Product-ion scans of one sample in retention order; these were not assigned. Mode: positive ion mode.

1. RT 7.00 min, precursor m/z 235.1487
```text
(99.116,167);
(112.029,172);
(167.025,200);
(205.038,229);
(205.938,148);
(207.942,163);
(212.146,182);
(221.149,150);
(223.048,999);
(223.143,169)
```

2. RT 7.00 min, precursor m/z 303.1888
```text
(135.119,61);
(267.161,40);
(285.172,194);
(286.184,157);
(289.296,47);
(303.184,999)
```

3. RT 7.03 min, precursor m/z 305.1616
```text
(218.034,38);
(237.220,74);
(240.896,110);
(305.158,999)
```

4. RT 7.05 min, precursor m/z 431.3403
```text
(265.871,346);
(266.257,384);
(314.849,263);
(317.009,448);
(317.198,282);
(323.167,269);
(324.224,282);
(339.289,999);
(392.813,295);
(410.863,371)
```

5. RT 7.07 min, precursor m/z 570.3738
```text
(133.089,28);
(193.095,29);
(217.105,28);
(365.145,33);
(368.364,31);
(373.195,28);
(377.220,37);
(514.960,28);
(567.351,41);
(570.366,999)
```

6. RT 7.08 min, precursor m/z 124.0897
```text
(101.528,106);
(106.962,123);
(124.088,999)
```

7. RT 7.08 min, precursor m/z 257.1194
```text
(88.080,627);
(114.092,743);
(185.031,999);
(204.015,581);
(209.007,689);
(220.066,898);
(232.077,642);
(235.150,581);
(236.143,906);
(238.077,922)
```

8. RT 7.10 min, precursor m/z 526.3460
```text
(89.080,38);
(90.065,41);
(233.071,72);
(254.927,42);
(311.942,41);
(515.350,43);
(523.333,147);
(523.837,59);
(524.362,40);
(526.339,999)
```

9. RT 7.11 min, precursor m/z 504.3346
```text
(89.061,67);
(204.158,45);
(222.144,45);
(276.166,45);
(339.672,47);
(418.854,52);
(454.219,45);
(501.321,77);
(501.826,94);
(504.327,999)
```

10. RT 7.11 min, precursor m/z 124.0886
```text
(107.085,360);
(124.087,999)
```

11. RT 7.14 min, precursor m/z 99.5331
```text
(79.016,476);
(88.022,918);
(97.012,244);
(97.029,999)
```

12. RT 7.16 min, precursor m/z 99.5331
```text
(79.019,353);
(88.025,368);
(97.012,138);
(97.030,999)
```

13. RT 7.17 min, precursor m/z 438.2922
```text
(89.058,82);
(248.256,59);
(304.847,77);
(332.896,54);
(350.404,152);
(418.343,92);
(435.784,150);
(436.269,61);
(436.767,59);
(438.288,999)
```

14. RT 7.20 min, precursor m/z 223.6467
```text
(109.099,222);
(131.002,493);
(149.009,380);
(167.024,421);
(184.109,291);
(203.131,424);
(211.958,506);
(212.138,999);
(212.950,329);
(213.150,304)
```

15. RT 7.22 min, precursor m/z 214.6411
```text
(131.001,949);
(149.040,348);
(151.029,284);
(195.176,371);
(212.137,999)
```

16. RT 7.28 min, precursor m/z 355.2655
```text
(192.989,38);
(245.053,49);
(265.255,77);
(308.908,43);
(331.310,47);
(337.154,36);
(337.203,66);
(338.868,70);
(348.880,44);
(355.261,999)
```

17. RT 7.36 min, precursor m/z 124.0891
```text
(88.955,354);
(96.117,37);
(124.087,999)
```

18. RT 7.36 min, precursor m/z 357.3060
```text
(107.087,401);
(163.135,502);
(177.164,416);
(193.199,416);
(247.241,511);
(265.254,999);
(266.262,483);
(308.909,473);
(338.866,712);
(339.292,636)
```

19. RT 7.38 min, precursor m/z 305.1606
```text
(125.132,66);
(191.057,55);
(227.891,84);
(247.044,48);
(262.922,104);
(266.175,54);
(268.125,99);
(277.894,96);
(303.250,56);
(305.157,999)
```

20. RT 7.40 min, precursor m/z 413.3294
```text
(91.055,475);
(109.031,999);
(193.063,462);
(197.085,674);
(246.884,518);
(278.899,518);
(282.275,431);
(316.304,469);
(343.207,475);
(365.305,500)
```

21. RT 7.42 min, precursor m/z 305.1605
```text
(98.030,674);
(206.096,666);
(223.234,722);
(235.918,388);
(252.142,500);
(253.911,999);
(264.177,896);
(280.880,967);
(288.893,738);
(303.144,444)
```

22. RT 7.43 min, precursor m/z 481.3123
```text
(109.104,562);
(154.059,454);
(278.212,482);
(343.213,465);
(347.328,545);
(362.289,517);
(444.774,562);
(478.381,590);
(478.810,596);
(481.312,999)
```

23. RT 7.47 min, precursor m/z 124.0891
```text
(97.067,75);
(124.088,999)
```

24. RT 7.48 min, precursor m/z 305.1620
```text
(109.099,66);
(218.116,80);
(263.078,62);
(303.135,54);
(305.160,999)
```

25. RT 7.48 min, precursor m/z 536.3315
```text
(133.085,999);
(309.276,570);
(310.275,782);
(348.372,600);
(363.223,570);
(384.881,511);
(500.273,623);
(533.328,664);
(534.397,640);
(536.325,764)
```

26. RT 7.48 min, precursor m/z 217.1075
```text
(174.980,292);
(213.078,87);
(217.104,999)
```

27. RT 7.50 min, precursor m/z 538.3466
```text
(269.097,410);
(359.853,471);
(467.816,455);
(479.333,370);
(508.038,426);
(508.754,366);
(515.324,410);
(535.345,536);
(536.321,439);
(538.347,999)
```

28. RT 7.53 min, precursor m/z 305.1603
```text
(198.157,101);
(281.138,37);
(285.175,33);
(305.159,999)
```

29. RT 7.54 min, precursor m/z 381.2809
```text
(109.064,162);
(145.126,148);
(291.269,148);
(326.396,138);
(330.880,167);
(332.898,151);
(355.366,58);
(363.246,79);
(379.297,84);
(381.279,999)
```

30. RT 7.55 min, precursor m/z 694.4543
```text
(213.041,48);
(353.332,62);
(397.283,63);
(413.275,65);
(416.849,75);
(431.355,61);
(598.667,55);
(691.641,49);
(691.959,151);
(694.449,999)
```

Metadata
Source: Homo sapiens
Mass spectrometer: maXis
Extract: ethanol-water 1:1
Method: C18 reverse phase, ESI positive, maXis
Material: facial skin swab
Clinical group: healthy
Title: Shiseido skin samples
MassIVE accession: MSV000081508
